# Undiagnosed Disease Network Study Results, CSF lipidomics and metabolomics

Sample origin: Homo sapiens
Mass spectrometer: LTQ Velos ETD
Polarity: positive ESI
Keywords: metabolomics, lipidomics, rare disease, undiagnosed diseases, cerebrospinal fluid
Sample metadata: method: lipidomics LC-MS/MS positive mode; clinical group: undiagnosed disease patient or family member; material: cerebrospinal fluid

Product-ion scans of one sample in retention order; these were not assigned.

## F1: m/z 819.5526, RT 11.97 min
[219.174,100]
[220.178,83]
[163.112,27]
[221.181,17]
[164.115,15]

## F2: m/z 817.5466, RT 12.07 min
[632.186,100]
[576.171,88]
[688.268,15]
[219.066,10]
[800.552,5]
[687.437,3]
[575.015,3]

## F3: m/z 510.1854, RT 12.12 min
[237.079,100]
[239.076,77]
[238.080,36]
[313.094,3]

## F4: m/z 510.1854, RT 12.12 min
[461.061,100]
[237.050,15]
[239.059,14]
[238.063,6]

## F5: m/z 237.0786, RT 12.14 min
[219.185,100]
[104.052,42]
[177.194,16]
[195.011,14]
[201.174,9]
[109.111,8]
[179.224,8]
[134.985,7]
[163.002,7]
[122.956,7]
[121.163,6]
[180.157,6]
[191.125,6]
[137.127,5]

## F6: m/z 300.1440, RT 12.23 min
[282.303,100]
[283.341,79]
[242.225,29]
[250.194,25]
[225.103,23]
[199.216,23]
[139.050,16]
[257.301,14]
[170.164,14]
[180.178,11]
[165.039,11]
[245.168,10]
[216.164,9]
[106.129,9]

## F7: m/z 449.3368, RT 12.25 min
[431.241,100]
[389.159,30]
[391.178,15]
[440.184,15]
[432.369,14]
[361.165,10]
[386.249,9]
[387.307,9]
[413.161,8]
[389.813,8]
[375.189,6]
[385.286,6]
[122.970,6]
[393.040,6]

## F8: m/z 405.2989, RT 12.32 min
[247.031,100]
[141.081,71]
[99.015,65]
[289.072,44]
[387.346,33]
[85.109,33]
[149.034,32]
[265.149,31]
[307.144,27]
[275.064,17]
[127.090,14]
[113.041,13]
[261.062,12]
[405.302,10]

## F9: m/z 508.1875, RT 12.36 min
[459.220,100]
[490.422,44]
[237.039,30]
[489.593,23]
[491.403,19]
[423.063,12]
[283.152,12]
[372.082,10]
[448.442,8]
[418.385,7]
[371.169,6]
[344.269,6]
[472.291,5]
[457.309,5]

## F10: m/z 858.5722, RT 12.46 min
[773.919,100]
[840.764,33]
[772.824,33]
[822.063,26]
[841.534,22]
[794.885,19]
[801.221,19]
[828.635,16]
[823.084,15]
[830.277,15]
[844.970,13]
[640.273,13]
[716.640,12]
[795.491,11]

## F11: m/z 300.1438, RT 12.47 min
[283.164,100]
[282.175,71]
[244.241,61]
[259.134,36]
[258.031,27]
[139.163,25]
[240.125,21]
[212.239,14]
[132.047,13]
[165.184,12]
[169.221,12]
[272.140,11]
[242.762,11]
[283.777,10]

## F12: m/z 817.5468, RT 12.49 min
[688.220,100]
[800.496,31]
[744.346,20]
[576.178,13]
[799.562,11]
[632.334,9]
[732.902,7]
[743.489,6]
[732.217,5]
[757.450,4]
[771.394,3]
[631.705,3]
[758.447,3]

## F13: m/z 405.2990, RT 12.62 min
[247.008,100]
[289.018,81]
[148.917,60]
[141.020,58]
[99.024,51]
[85.107,23]
[307.128,15]
[260.994,14]
[387.287,14]
[275.129,9]
[265.063,8]
[113.119,7]
[127.094,6]
[345.320,5]

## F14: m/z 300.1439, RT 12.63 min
[282.143,100]
[283.284,65]
[226.220,20]
[259.183,19]
[257.972,14]
[225.163,13]
[211.137,10]
[265.305,9]
[241.191,9]
[279.966,8]
[245.111,8]
[212.260,7]
[230.802,5]
[114.089,5]

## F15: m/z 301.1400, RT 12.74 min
[301.144,100]
[240.205,66]
[283.154,11]
[259.173,11]
[284.333,5]
[260.040,4]

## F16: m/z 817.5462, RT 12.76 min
[688.332,100]
[744.206,53]
[800.541,30]
[632.385,14]
[219.150,9]
[799.629,9]
[526.251,6]
[576.274,5]
[733.197,5]
[732.282,4]
[759.284,4]
[757.823,3]
[631.432,3]

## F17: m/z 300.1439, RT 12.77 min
[282.142,100]
[283.160,82]
[240.038,46]
[214.943,30]
[258.056,15]
[200.054,12]
[184.014,11]
[185.135,10]
[156.019,9]
[259.065,9]
[262.157,8]
[242.256,8]
[268.165,7]
[212.201,7]

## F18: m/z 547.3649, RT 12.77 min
[210.185,100]
[227.212,41]
[284.870,34]
[306.852,27]
[530.490,13]
[386.815,12]
[123.041,10]
[133.086,9]
[109.102,9]
[430.323,8]
[343.135,7]
[483.364,7]
[237.108,7]
[459.424,7]

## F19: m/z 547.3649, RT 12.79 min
[529.543,100]
[530.399,79]
[210.269,44]
[487.290,29]
[528.720,26]
[459.413,21]
[511.316,20]
[538.713,19]
[485.460,19]
[489.369,19]
[411.148,17]
[462.059,16]
[463.082,15]
[473.482,14]

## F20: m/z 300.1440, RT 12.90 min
[282.179,100]
[283.232,93]
[159.153,18]
[163.870,18]
[128.928,14]
[219.251,13]
[214.969,12]
[259.123,11]
[138.964,11]
[208.094,10]
[225.124,10]
[265.054,10]
[280.349,10]
[195.171,10]

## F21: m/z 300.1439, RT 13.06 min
[283.122,100]
[282.223,68]
[240.065,30]
[259.145,25]
[258.044,25]
[271.195,19]
[267.903,13]
[237.209,10]
[241.009,8]
[187.041,7]
[226.257,7]
[173.180,6]
[270.322,6]
[259.990,6]

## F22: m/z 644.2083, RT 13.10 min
[594.993,100]
[373.032,32]
[609.074,32]
[357.064,22]
[371.040,21]
[447.050,20]
[627.419,19]
[626.474,17]
[222.966,16]
[372.112,15]
[459.259,14]
[355.078,13]
[446.063,13]
[593.555,11]

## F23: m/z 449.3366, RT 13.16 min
[431.315,100]
[389.332,34]
[432.270,25]
[391.257,19]
[361.224,17]
[407.494,14]
[413.319,13]
[364.013,13]
[371.246,12]
[393.202,11]
[328.942,11]
[440.955,10]
[349.388,9]
[421.412,9]

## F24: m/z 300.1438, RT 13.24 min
[283.194,100]
[282.157,60]
[259.127,19]
[226.247,9]
[182.076,9]
[244.002,8]
[81.115,7]
[199.053,7]
[265.125,6]
[163.166,5]
[114.108,4]
[258.106,4]
[254.248,3]
[118.961,3]

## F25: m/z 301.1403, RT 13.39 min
[240.270,100]
[283.199,13]
[137.098,9]
[240.983,8]
[245.121,8]
[259.199,6]
[284.196,5]
[119.081,4]
[255.204,4]
[273.295,4]
[189.202,3]
[227.211,3]

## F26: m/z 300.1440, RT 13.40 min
[283.145,100]
[282.137,85]
[259.161,27]
[240.209,26]
[184.952,19]
[242.067,16]
[194.103,14]
[254.218,12]
[114.155,11]
[264.248,11]
[244.157,11]
[241.020,10]
[244.993,7]
[199.090,7]

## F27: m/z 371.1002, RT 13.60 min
[285.009,100]
[355.070,89]
[266.999,62]
[281.051,9]
[299.062,7]
[149.045,6]
[268.978,4]

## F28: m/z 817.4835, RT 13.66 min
[282.892,100]
[535.371,34]
[557.328,31]
[575.377,5]

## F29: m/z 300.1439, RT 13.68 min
[283.168,100]
[282.184,60]
[240.184,33]
[207.782,23]
[258.019,14]
[290.879,13]
[168.193,11]
[212.115,10]
[147.093,10]
[265.009,8]
[245.108,8]
[123.113,8]
[264.110,8]
[165.021,8]

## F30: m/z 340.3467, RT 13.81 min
[323.258,100]
[305.243,48]
[322.263,14]
[304.227,7]
[303.274,5]
[270.221,4]
[256.180,3]
